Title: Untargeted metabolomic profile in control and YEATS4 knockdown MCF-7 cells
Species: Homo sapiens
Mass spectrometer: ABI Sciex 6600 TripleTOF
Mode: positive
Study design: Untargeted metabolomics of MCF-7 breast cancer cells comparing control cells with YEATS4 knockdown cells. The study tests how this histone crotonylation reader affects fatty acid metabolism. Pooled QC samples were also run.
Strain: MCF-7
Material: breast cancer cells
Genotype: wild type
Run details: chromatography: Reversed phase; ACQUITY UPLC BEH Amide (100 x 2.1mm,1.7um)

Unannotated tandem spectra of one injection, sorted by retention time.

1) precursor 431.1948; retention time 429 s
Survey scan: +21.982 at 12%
strong (>30%): 70.0681 155.0826 187.0838 259.1045 284.1334 344.1657 360.2134 387.2087 413.1887
medium (5-30%): 148.0720 153.0799 159.0755 172.0845 175.1175 179.0505 185.0919 194.1012 197.1164 198.0765 199.0349 203.1523 204.0547 209.0983 211.1212 215.1260 218.1501 219.8597 229.0987 231.2479 256.1427 294.1194 301.0798 302.0634 305.6671 310.1058 311.1535

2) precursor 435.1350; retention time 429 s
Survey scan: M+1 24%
strong (>30%): 162.0279 179.0542 233.0659
medium (5-30%): 70.0669 76.0245 84.0807 124.0377 126.0619 128.0420 155.0878 168.0762 186.0779 188.8044 206.0268 207.0933 216.7575 219.1768 231.1240 241.1483 245.0640 248.0298 252.1413 258.1259 264.9807 274.9324 280.1228 284.0742 290.0890 291.0832 292.1488 300.0955 308.1118 312.0540 319.1721 394.0444 417.2007

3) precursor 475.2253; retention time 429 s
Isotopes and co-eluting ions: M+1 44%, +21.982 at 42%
strong (>30%): 304.1750 475.2285
medium (5-30%): 70.0669 102.0593 115.0940 129.1065 130.0359 135.1118 144.0046 148.0567 154.0534 155.0861 162.0244 165.0707 171.1253 172.0642 174.1666 175.1306 179.0599 194.8107 199.1222 226.1071 227.1078 227.9706 237.8381 241.0959 244.1387 245.1300 259.1022 269.1330 277.1132 287.1547 316.1438 328.1577 374.1788 394.0444

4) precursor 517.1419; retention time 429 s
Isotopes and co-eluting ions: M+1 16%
strong (>30%): 136.0643 348.0850
medium (5-30%): 70.0669 72.0822 170.0644 192.0372 314.1877 475.2377
weak (<5%): 44.9158 123.0505 126.0571 150.0366 155.0948 175.1361 185.0441 186.0798 187.8959 199.0806 243.8050 246.2204 246.8846 247.2270 250.0747 271.1749 285.1458 286.7310 288.8074 290.0938 291.8726 304.1725 308.0995 334.1703 337.1364 341.0493 345.1911 346.0402

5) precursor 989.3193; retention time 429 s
strong (>30%): 70.0669 219.1497 272.1756 343.2147 348.0797 442.2792 470.2509 497.2829 517.2900 568.3385 580.2980 686.3721 688.3249 689.3614 703.4096 761.3724 784.4394 842.4906 855.9933 950.8560
medium (5-30%): 226.1177 257.1626 257.7128 268.1793 276.1221 286.1981 429.7606 438.2511 443.2817 447.9602 451.2381 461.2371 471.5592 488.2701 499.1431 507.2608

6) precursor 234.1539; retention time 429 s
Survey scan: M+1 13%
strong (>30%): 84.0845 123.0597
medium (5-30%): 45.0355 55.0606 56.0504 69.0436 70.0657 78.0349 80.0553 83.0516 85.0668 86.9711 88.0228 89.0622 96.0497 97.0259 101.0707 106.0314 110.0778 111.0502 113.0645 129.0617 136.0461 145.9930 147.1158 148.0925 151.8703 155.0772 173.0869 197.8845 207.8786 217.1113
weak (<5%): 49.0788 156.9678 158.8982 159.1765

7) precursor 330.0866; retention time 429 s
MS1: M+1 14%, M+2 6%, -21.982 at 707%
strong (>30%): 70.0657 152.0383 201.0364 256.0346 285.0626 312.0737 313.0576 330.0824
medium (5-30%): 98.0224 123.0597 128.0896 129.0776 130.0935 136.0478 144.0113 151.0573 155.0912 156.0957 157.9042 167.0446 173.0832 175.1137 176.1269 177.0663 184.0093 191.0529 195.1049 197.1084 203.0480 205.0636 210.0239 215.1279 237.0519 255.0551 273.0665 278.0941

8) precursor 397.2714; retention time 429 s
strong (>30%): 100.0785
medium (5-30%): 109.0320 136.0658 250.1079
weak (<5%): 58.0652 72.0488 98.9848 138.0632 144.0180 168.0743 207.8928 209.1531 285.0887 352.2346

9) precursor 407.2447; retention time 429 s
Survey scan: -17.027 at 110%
strong (>30%): 126.0634 195.1206 213.1351 310.1873
medium (5-30%): 41.9105 70.0622 98.0600 99.0338 100.0714 119.0412 122.0655 123.0660 124.0689 132.0484 135.0350 135.8528 136.0691 157.1774 167.1264 170.0753 186.8685 188.0731 189.0380 207.1053 244.8901 247.8349 248.0319 248.1713 250.1079 278.7366 280.1650 309.1115 354.2579 373.2006 389.1772 397.2589

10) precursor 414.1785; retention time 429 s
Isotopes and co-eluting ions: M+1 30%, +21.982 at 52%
strong (>30%): 60.9916 72.0822 83.0516 85.0292 96.0235 97.0287 100.0124 102.0550 106.0502 110.0705 126.0649 136.0724 144.0669 145.0486 149.0072 155.0877 156.0869 192.0526 197.1735 200.1487 239.0989 246.1078 248.0850 249.1043 253.1106 257.1309 264.1187 272.1546 273.2802 285.1457 287.1902 291.9325 301.6896 315.0351 326.3778 326.9163

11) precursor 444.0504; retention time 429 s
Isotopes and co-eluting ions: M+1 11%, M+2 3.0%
strong (>30%): 152.0626
medium (5-30%): 97.0301

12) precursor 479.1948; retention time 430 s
strong (>30%): 152.0626
medium (5-30%): 58.0727 70.0704 72.0858 135.0366 155.0527 162.0243 170.0569 189.8446 201.1062 203.0140 235.1149 245.0529 249.0910 258.1483 259.1450 267.1215 276.1850 278.2066 279.1403 294.1000 307.1453 315.1898 327.2111 328.0302 329.1817 346.0400 349.1738 350.1619 356.0244 357.0939 359.2243 364.1582 383.4071 388.2822 418.8555

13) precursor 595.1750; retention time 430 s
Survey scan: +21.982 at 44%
strong (>30%): 86.0978 231.0555 445.0941 479.1794 492.1530 520.1448 577.1602 595.1796
medium (5-30%): 68.0616 68.9129 75.9387 90.9836 154.0708 160.1016 186.1066 215.1094 215.2702 219.1225 244.0814 260.2684 267.2364 276.1803 276.7084 276.8674 277.1247 310.1180 317.0963 337.9134 344.0872 348.7065 349.1659 349.4285 350.1540 362.2271 385.1454 402.9542

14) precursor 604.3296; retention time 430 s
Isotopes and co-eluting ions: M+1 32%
strong (>30%): 86.0939 168.0724 201.1400 225.0748 232.0049 259.0771 261.8943 263.1740 285.0626 288.7858 312.1333 324.0487 324.8055 327.1374 328.1371 339.8252 356.8098 358.1330 365.2774 381.2088 401.1620 402.0970 437.7420 453.3868 459.2349 471.2447 475.0628 485.9559 497.2136 520.1191 556.1684 560.3223 562.2768 578.1533 586.1387 595.3030

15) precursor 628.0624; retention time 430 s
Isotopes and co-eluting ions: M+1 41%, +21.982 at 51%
strong (>30%): 482.0077 604.3104
medium (5-30%): 45.0157 91.9109 104.0538 122.0609 190.0073 206.0206 255.0843 290.1200 299.9297 330.9460 345.1517 346.0295 357.9522 367.9602 370.0687 376.2284 377.3878 384.0017 392.7368 408.7497 415.8208 454.5367 456.0300 456.2371 457.3996 476.3073 481.2798 500.0097 500.1292 516.2098 551.0760 573.2975 604.8149 610.0555

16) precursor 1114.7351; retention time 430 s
strong (>30%): 186.0414 286.1813 343.2119 442.2966 482.0169
medium (5-30%): 64.9263 72.0237 85.0979 192.0234 207.9313 224.9230 241.0238 252.0943 330.9460 344.2124 390.1926 473.8567 488.0058 489.1552 513.3242 539.5732 574.8295 589.7952 628.3483 675.8672 680.9956 683.5983 689.2982 702.4144 720.1802 732.0448 732.9615 791.6783 829.4467 845.6217 857.4984

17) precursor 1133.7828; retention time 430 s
strong (>30%): 272.1685 470.2567 488.2604 497.2920 498.2922 568.3348 569.3538
medium (5-30%): 86.1004 226.1260 342.2076 343.2223 344.1889 360.1705 370.3499 371.1725 372.1777 380.2134 389.1800 390.1898 398.8094 471.2569 480.2690 489.2609 500.3083 699.3597 700.4008 701.3681 927.4952 934.9875 1049.5724 1128.7830 1129.2080 1131.2018 1131.3483 1131.4854 1131.6367

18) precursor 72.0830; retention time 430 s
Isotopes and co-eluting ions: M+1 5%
strong (>30%): 42.0352 42.9808 44.0543 45.0156 53.3594 53.5639 54.3236 54.4511 55.9263 56.0472 57.0608 57.1893 57.6035 57.7379 57.8587 59.5795 61.0530 61.2827 61.7887 62.0464 62.3357 62.5878 64.9365 65.1439 66.8266 68.3819 69.0704 70.0680 72.0857

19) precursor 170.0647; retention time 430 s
strong (>30%): 72.0821
medium (5-30%): 44.0506 70.0668 83.0618 96.0703 124.0907
weak (<5%): 42.0343 56.0504 57.0586 95.0605 97.0771 109.0788

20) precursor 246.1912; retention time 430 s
strong (>30%): 72.0833 84.0806 130.0870
medium (5-30%): 56.0535 57.0576 60.0839 68.0522 69.0716 70.0680 75.0557 80.0477 83.0605 85.0304 86.0990 93.0474 96.0703 98.0599 101.0720 102.0933 108.0406 109.0818 110.0423 113.0614 114.0783 124.0923 128.0704 131.0521 136.0673 141.1032 143.1237 152.0763 156.0113 170.0934 187.1143 189.1653 211.1514

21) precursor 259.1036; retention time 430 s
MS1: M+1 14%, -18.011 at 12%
strong (>30%): 104.1096 105.1115 125.0035
medium (5-30%): 44.0618 46.0683 50.0732 51.9086 60.0839 61.0837 72.0809 73.0867 84.0445 86.1016 87.1008 90.1129 102.0663 107.8640 126.0080 130.0501 142.0497 164.1851 166.0650 167.0662 172.0068 176.9614 178.0924 179.0821 184.0797 185.0878 190.1001 199.8980 202.0717 202.9677 205.0674 245.2110 246.1891

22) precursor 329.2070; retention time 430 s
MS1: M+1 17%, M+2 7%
strong (>30%): 70.0656 84.0471 98.9834 116.0698 127.0910 158.1019 175.1228 215.1174 255.1603 312.1777 329.2069
medium (5-30%): 60.0556 71.0703 95.0618 100.0517 112.0937 114.1039 114.9581 115.0893 133.9396 134.0714 138.9894 139.0921 140.0900 148.1265 149.8746 152.0815 155.0876 169.1161 197.1101 213.1349 232.1075 249.1395 250.1698 252.1476 294.1624

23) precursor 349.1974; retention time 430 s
strong (>30%): 136.0657 137.0659
medium (5-30%): 84.0458 97.0328 147.0867 171.0846 227.1243 262.1602 349.1997
weak (<5%): 60.0458 70.0680 85.0784 98.0335 98.9861 115.0923 119.0396 120.0398 127.0926 130.0533 142.0346 144.0179 145.0654 157.0997 158.0913 170.0311 175.1284 185.0993 203.1099 244.1427 245.1340 251.1065 329.2018

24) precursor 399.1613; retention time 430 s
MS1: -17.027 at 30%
strong (>30%): 97.0286 102.0578 136.0640 250.1076
medium (5-30%): 70.0680 72.0833 100.0798 137.0659 145.0383 147.1174
weak (<5%): 56.0504 71.0501 84.0484 85.1004 98.0376 101.0805 115.0591 117.0713 119.0334 122.0577 128.8573 130.0581 163.0454 169.0229 181.0831 191.0818 227.1688 229.0983 232.0946 245.1274 256.0748 262.1647 264.1093 282.2244 284.1069 298.1165

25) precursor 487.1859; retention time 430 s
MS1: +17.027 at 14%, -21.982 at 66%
strong (>30%): 60.0425 70.0668 100.0488 112.0862 123.0549 127.1639 140.0252 183.1580 184.0682 191.9706 226.1279 227.7581 229.1281 229.8925 230.0651 237.1404 243.1073 244.1536 250.0987 265.0534 267.0707 276.7689 284.0856 297.8788 314.1499 326.1896 326.6543 340.7244 358.1327 367.1488 369.7764 370.2386 371.1424 386.0309 416.2504 470.2563

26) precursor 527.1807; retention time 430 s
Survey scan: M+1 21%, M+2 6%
strong (>30%): 527.1776
weak (<5%): 59.0848 113.9523 129.1078 137.0692 163.9835 171.1085 186.1313 203.0618 204.1367 212.0939 213.0960 223.0739 225.9778 227.1625 230.1227 231.0638 250.1098 267.0615 276.1637 283.8061 284.1259 304.1255 305.0133 314.1548 347.1097 358.1273 365.1105 367.1866 404.1819 421.1044 429.3550 430.2262 451.8675 461.1156 487.2729

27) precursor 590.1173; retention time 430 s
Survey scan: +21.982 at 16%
strong (>30%): 152.0589 444.0476
medium (5-30%): 443.0887 461.0945 527.1808 572.1265
weak (<5%): 97.0341 135.0365 248.0825 274.0425 317.1636 330.0846 515.0892 573.1454

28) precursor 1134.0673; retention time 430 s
strong (>30%): 272.1705 470.2410 488.2506 497.2883 568.3342 569.3364 1131.4843 1131.6166 1134.0574
medium (5-30%): 70.0668 86.0964 152.0572 226.1215 227.1349 273.1754 297.1758 371.1722 372.1909 389.1824 428.2143 444.0476 471.2503 489.2728 498.2949 570.3261 590.1325 675.7789 699.3738 700.3666 751.3723 824.4467 913.5004 1128.9093 1131.7679 1131.9381 1132.0610

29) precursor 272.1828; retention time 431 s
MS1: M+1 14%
strong (>30%): 70.0668
medium (5-30%): 60.0600 75.0302 98.0627 112.0951 116.0759 125.0774 153.0727 157.1226 158.1036 169.0740 175.1247 181.9920 195.1263 197.0529 213.1329 255.1648 272.1798
weak (<5%): 55.0553 59.0470 72.0893 80.0489 86.0612 97.0687 107.0641 110.0762 115.0998 123.0565 125.9749 130.1110 134.8699 136.0525 140.0900 148.9710 151.0503 156.8233

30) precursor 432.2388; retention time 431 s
strong (>30%): 70.0668 84.0458 85.1211 86.1029 113.0733 129.1062 133.0871 148.0359 155.0858 156.1148 158.0983 167.9939 171.9957 173.0978 175.1191 195.0575 196.9622 203.2240 209.0959 210.0990 213.1288 238.9313 255.1468 262.2307 269.9862 272.7528 303.1826 309.2866 311.9840 328.2411 370.8419 395.1464 414.2399 415.2044
medium (5-30%): 304.3117 304.9544

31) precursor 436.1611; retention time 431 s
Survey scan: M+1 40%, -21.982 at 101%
strong (>30%): 156.0850 331.1118 436.1610
medium (5-30%): 70.0680 104.0006 127.0418 129.0727 147.0884 149.0276 162.0187 170.8108 180.0576 232.9818 246.1097 247.0366 250.9417 268.0546 281.1253 302.9599 308.0767 330.0769 346.1180 346.9133 350.8982 351.3485 364.1899 371.2154 374.1510 376.0263 387.1776 388.1572 391.0921 392.1323 414.2743 418.1018 431.0310

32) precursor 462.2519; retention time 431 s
strong (>30%): 73.0470 100.0516 123.0596 147.0714 223.0886 260.1071 341.0228 392.1823 429.1162
medium (5-30%): 68.9700 70.0680 72.0737 86.0794 97.0286 112.0564 126.0522 136.0280 136.9211 145.0502 157.0257 173.8363 175.1154 178.8114 186.0431 202.0297 239.0617 241.0824 250.1498 281.0593 304.1573 312.9280 321.0926 322.0150 330.0744 333.2018 339.1153

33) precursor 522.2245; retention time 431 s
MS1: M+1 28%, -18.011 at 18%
strong (>30%): 85.0317 145.0553 163.0633
medium (5-30%): 63.9212 91.0492 97.0272 99.0449 101.0734 115.0395 123.0019 127.0466 138.0565 142.0815 171.9828 184.0854 191.7857 204.0945 245.0526 261.0509 262.0350 271.0819 305.2219 313.7191 319.0108 319.1539 325.1219 335.0257 341.0981 353.0523 376.2007 402.1276 411.1565 419.0535 423.9585 429.1191 462.2419

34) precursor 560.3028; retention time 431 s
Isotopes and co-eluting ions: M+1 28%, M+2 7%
strong (>30%): 560.2984
weak (<5%): 70.0680 112.0907 161.2076 162.1565 163.0687 175.1191 204.8139 226.1405 227.0523 243.0591 245.1208 259.0135 262.1601 262.9708 294.1141 299.1316 300.1607 321.7603 322.1587 325.1219 335.8520 348.0791 348.2286 356.1964 359.3943 361.4140 381.2029 399.2104 424.0685 456.2486 485.0728 542.1252 542.3052 543.2776 558.5500

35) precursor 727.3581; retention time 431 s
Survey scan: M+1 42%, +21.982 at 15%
strong (>30%): 560.3051 727.3517
medium (5-30%): 134.0307 426.2099 709.3436
weak (<5%): 66.0351 86.0977 107.0859 158.1920 161.1023 205.0795 215.1565 216.9827 245.8584 259.0701 297.1709 302.1483 342.2697 387.8416 408.2010 420.2137 431.1857 510.8779 525.6330 525.9424 526.2454 540.6047 560.1587 568.4849 580.3275 651.4869 653.1668 670.4189 709.2200 718.9053 725.0604

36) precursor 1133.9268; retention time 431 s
strong (>30%): 272.1635 470.2440 488.2630 497.2883 568.3275 1131.3329 1131.4935 1131.6354 1131.7725
medium (5-30%): 72.0809 86.1029 155.0875 226.1278 273.1777 297.1709 371.1802 389.1768 390.1810 426.2186 471.2441 489.2510 490.2525 495.8258 498.2917 569.3297 570.3528 613.3081 681.3763 699.3849 700.3776 727.3820 913.5129 927.5070 1131.9095 1132.0562 1133.9342

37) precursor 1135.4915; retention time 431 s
strong (>30%): 272.1682 470.2440 497.2977 568.3241
medium (5-30%): 226.1299 297.1782 305.8607 309.1334 309.3855 353.1580 354.1490 361.8925 371.1640 372.1719 384.1555 471.2472 488.2692 489.2728 490.2556 498.2791 499.2929 569.3364 699.3775 700.3739 701.3599 771.4244 824.4667 959.0015 972.6984 983.8809 996.3203 1131.1910 1131.3470 1131.4935 1131.6260 1131.7914

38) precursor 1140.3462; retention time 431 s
strong (>30%): 272.1775 353.1447 470.2318 568.3275 1131.7677 1132.7561 1134.2087 1134.3507 1134.4785 1135.3402 1135.4680 1135.6432 1136.3348 1138.0552 1140.3462
medium (5-30%): 181.9313 202.2415 243.2059 249.1284 267.0844 312.2323 362.7110 367.1165 371.1640 377.0626 454.2455 569.3196 574.1182 709.0966 719.4254 721.3491 737.4457 742.2316 755.2101 811.8645 835.4266

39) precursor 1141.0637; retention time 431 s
strong (>30%): 77.0288 79.0761 174.8885 179.8371 185.1968 248.9177 341.8590 348.0896 369.3981 445.1915 470.2440 474.0734 566.2990 577.6830 599.0354 637.8669 647.8010 689.8030 741.5197 755.3066 761.1501 764.3172 812.7537 824.5878 831.3127 835.0407 847.0517 899.1828 1008.0078 1063.8522 1064.8517 1088.6655 1123.0004 1137.7708 1137.9603 1141.0582

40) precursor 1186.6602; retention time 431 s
strong (>30%): 1140.7687 1141.0582 1186.6467
medium (5-30%): 229.7348 236.0659 241.9976 272.1821 273.1591 337.3578 346.0553 354.2019 364.2328 365.1561 452.0945 546.8738 547.2781 587.1285 588.7642 730.7403 737.9839 841.1802 878.3560 927.0747 981.8498 995.9566 1012.4702 1018.1215 1095.5112 1138.3302 1140.3414 1140.4791 1140.6262 1140.9348 1141.2101 1141.3573 1141.6042
